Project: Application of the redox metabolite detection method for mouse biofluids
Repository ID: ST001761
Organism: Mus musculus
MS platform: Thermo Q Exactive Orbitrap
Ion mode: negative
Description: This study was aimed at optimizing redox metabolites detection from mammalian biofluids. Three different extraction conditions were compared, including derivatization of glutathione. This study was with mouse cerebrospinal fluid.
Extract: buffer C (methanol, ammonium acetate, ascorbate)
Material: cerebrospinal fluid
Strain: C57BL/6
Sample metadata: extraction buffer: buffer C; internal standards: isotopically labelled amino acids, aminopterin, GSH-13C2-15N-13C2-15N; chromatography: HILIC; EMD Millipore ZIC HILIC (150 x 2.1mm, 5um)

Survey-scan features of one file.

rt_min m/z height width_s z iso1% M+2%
15.80 110.025 2.6e5 6 - - -
15.82 94.993 2.4e5 15 - - -
16.02 110.025 2.5e5 23 - - -
16.05 129.019 2.6e5 33 - - -
16.05 128.035 2.6e5 223 - - -
16.05 127.004 1.9e5 17 - - -
16.10 89.024 3.8e5 5 - - -
16.13 115.076 4.1e5 20 - - -
16.13 90.971 2.2e5 36 - - -
16.23 117.019 2.2e5 8 1 6 -
16.23 129.019 2.2e5 14 - - -
16.23 100.986 2.1e5 86 - - -
16.25 175.025 1.7e7 6 1 7 -
16.25 135.030 7.7e5 33 1 4 -
16.25 115.004 5.1e5 6 - - -
16.33 143.108 6.3e5 20 - - -
16.33 89.024 3.3e5 6 - - -
16.38 89.024 3.9e5 6 - - -
16.45 94.993 2.7e5 26 - - -
16.48 91.022 1.1e6 9 - - -
16.58 90.971 2.1e5 15 - - -
16.60 91.022 1.0e6 12 - - -
16.60 89.025 3.6e5 6 - - -
16.63 175.025 5.1e6 6 1 7 1
16.63 115.004 1.8e5 6 - - -
16.65 94.993 2.8e5 14 - - -
16.75 89.024 3.5e5 8 - - -
16.88 94.993 3.5e5 11 - - -
16.88 110.025 2.5e5 27 - - -
16.90 91.022 1.1e6 15 - - -
16.90 115.076 4.3e5 91 - - -
16.90 89.024 3.8e5 6 - - -
16.93 143.108 6.5e5 32 - - -
17.01 90.971 2.3e5 20 - - -
17.03 89.024 3.4e5 9 - - -
17.08 91.022 9.8e5 6 - - -
17.13 175.025 9.4e6 5 1 7 -
17.13 135.030 4.8e5 32 - - -
17.13 89.024 4.2e5 8 - - -
17.13 135.971 2.5e5 42 - - -
17.23 94.993 3.5e5 17 - - -
17.23 121.030 3.4e5 259 - - -
17.28 175.025 7.0e6 6 1 7 -
17.36 143.108 6.2e5 8 - - -
17.41 94.981 1.7e6 71 - - -
17.43 143.108 6.0e5 18 - - -
17.46 91.022 1.1e6 48 - - -
17.46 89.024 3.8e5 9 - - -
17.46 110.025 2.3e5 18 - - -
17.46 111.009 1.9e5 178 - - -
17.51 90.971 2.1e5 23 - - -
17.56 94.993 3.4e5 15 - - -
17.63 175.025 6.4e6 6 1 6 1
17.63 94.993 3.8e5 5 - - -
17.73 250.948 2.5e5 202 - - -
17.76 94.993 4.0e5 8 - - -
17.78 143.108 6.3e5 12 - - -
17.78 328.925 2.2e5 206 1 17 14
17.83 89.024 3.8e5 8 - - -
17.83 172.970 1.7e5 178 - - -
17.94 117.019 2.3e5 56 - - -
17.96 175.025 1.0e7 6 1 7 1
17.96 94.993 3.8e5 6 - - -
17.96 115.004 3.2e5 6 - - -
17.96 351.057 2.2e5 3 1 13 -
18.04 143.108 6.0e5 23 - - -
18.04 115.076 3.7e5 15 - - -
18.06 89.024 3.9e5 14 - - -
18.06 110.025 2.4e5 50 - - -
18.14 94.993 4.0e5 9 - - -
18.26 94.993 3.9e5 8 - - -
18.29 89.024 3.6e5 15 - - -
18.31 101.061 1.8e5 149 1 6 -
18.34 115.076 4.0e5 24 - - -
18.36 94.981 1.5e6 5 - - -
18.36 90.971 2.1e5 11 - - -
18.49 100.986 2.3e5 81 - - -
18.49 90.971 1.9e5 9 - - -
18.51 91.022 1.1e6 65 - - -
18.51 135.030 3.0e5 18 - - -
18.54 143.108 5.9e5 15 - - -
18.54 117.019 2.0e5 20 - - -
18.59 94.993 4.4e5 35 - - -
18.69 89.024 3.1e5 6 1 6 -
18.77 175.025 1.4e7 6 1 7 1
18.77 115.004 4.7e5 6 - - -
18.77 135.030 3.4e5 8 1 4 -
18.77 351.057 2.4e5 3 - - -
18.79 89.024 3.4e5 9 - - -
18.89 175.025 9.3e6 6 1 7 1
18.89 135.030 3.4e5 17 - - -
18.94 143.108 5.7e5 20 - - -
18.94 94.993 3.8e5 14 - - -
18.97 100.986 3.5e5 29 - - -
19.04 140.978 2.9e5 18 - - -
19.07 89.024 3.5e5 6 - - -
19.12 94.993 3.8e5 14 - - -
19.22 143.108 6.1e5 53 - - -
19.22 89.024 3.8e5 57 - - -
19.22 144.975 2.8e5 9 - - -
19.27 135.030 2.7e5 32 - - -
19.27 117.019 2.0e5 68 - - -
19.29 94.981 1.6e6 60 - - -
19.29 115.076 3.8e5 66 - - -
19.29 110.025 2.6e5 92 - - -
19.34 100.986 5.0e6 12 - - -
19.39 175.025 2.8e6 6 1 6 -
19.47 718.764 7.0e5 50 - - -
19.47 665.780 4.3e5 51 - - -
19.47 771.748 3.9e5 47 - - -
19.47 860.052 2.0e5 48 - - -
19.49 930.693 6.5e5 50 1 13 -
19.49 685.778 4.7e5 49 - - -
19.49 877.712 2.7e5 50 - - -
19.52 738.760 4.3e5 47 - - -
19.52 791.744 3.7e5 50 - - -
19.52 897.708 2.7e5 48 1 18 -
19.52 838.062 2.0e5 44 - - -
19.52 950.692 1.8e5 50 - - -
19.52 802.739 1.8e5 47 - - -
19.54 144.975 5.6e5 27 - - -
19.54 96.988 4.0e5 26 - - -
19.57 908.706 1.9e5 45 - - -
19.57 401.370 1.8e5 41 - - -
19.59 612.799 1.3e6 45 - - -
19.59 401.871 2.8e5 34 - - -
19.62 824.729 1.1e6 50 - - -
19.64 347.886 1.6e6 49 - - -
19.64 294.904 3.9e6 33 1 4 -
19.64 844.727 2.9e5 51 1 19 -
19.66 228.932 1.0e7 35 - - -
19.66 400.868 4.6e6 38 - - -
19.66 334.896 4.6e6 35 1 4 2
19.66 440.861 1.9e6 38 1 5 3
19.66 312.914 1.5e6 35 - - -
19.66 268.924 1.1e6 34 - - -
19.67 162.960 7.3e6 35 1 1 -
19.67 175.025 2.6e6 6 1 6 -
19.67 394.966 2.8e5 3 - - -
19.69 546.824 7.4e5 41 - - -
19.70 188.939 8.4e6 35 1 2 1
19.70 122.968 7.4e6 36 - - -
19.70 140.978 5.6e6 39 1 1 1
19.70 206.950 4.3e6 38 - - -
19.70 184.968 2.1e6 38 - - -
19.70 367.882 1.5e6 48 - - -
19.70 166.957 1.2e6 36 - - -
19.70 506.832 1.1e6 39 - - -
19.70 559.815 3.9e5 48 - - -
19.70 229.935 2.4e5 31 - - -
19.70 272.922 2.0e5 37 - - -
19.72 96.988 4.2e5 12 - - -
19.72 80.012 1.7e5 42 - - -
19.75 91.022 1.0e6 33 - - -
19.75 632.795 4.3e5 51 - - -
19.80 144.976 5.5e5 15 - - -
19.87 115.076 3.7e5 26 - - -
19.90 175.025 1.1e7 6 1 7 -
19.90 135.030 3.8e5 36 - - -
20.05 94.993 3.8e5 11 - - -
20.17 94.993 3.7e5 9 - - -
20.17 89.024 3.2e5 21 - - -
20.19 416.842 2.8e5 15 - - -
20.20 175.025 1.0e7 6 1 7 1
20.20 310.878 2.7e5 21 - - -
20.20 350.870 2.7e5 15 - - -
20.25 143.108 5.4e5 6 - - -
20.27 244.906 3.9e5 26 - - -
20.37 143.108 5.4e5 9 - - -
20.50 89.024 3.4e5 5 1 5 -
20.52 91.022 1.0e6 27 - - -
20.52 94.993 4.2e5 20 - - -
20.52 260.880 2.3e5 31 - - -
20.52 138.942 1.9e5 44 - - -
20.55 143.108 5.6e5 15 - - -
20.55 116.960 5.4e5 35 - - -
20.55 220.887 3.4e5 29 - - -
20.55 135.030 2.7e5 6 - - -
20.63 89.024 3.2e5 14 - - -
20.68 394.965 2.2e5 3 1 18 15
20.73 94.993 4.4e5 11 - - -
20.88 100.986 2.9e5 8 - - -
20.93 143.108 5.4e5 17 - - -
20.95 91.022 9.9e5 18 - - -
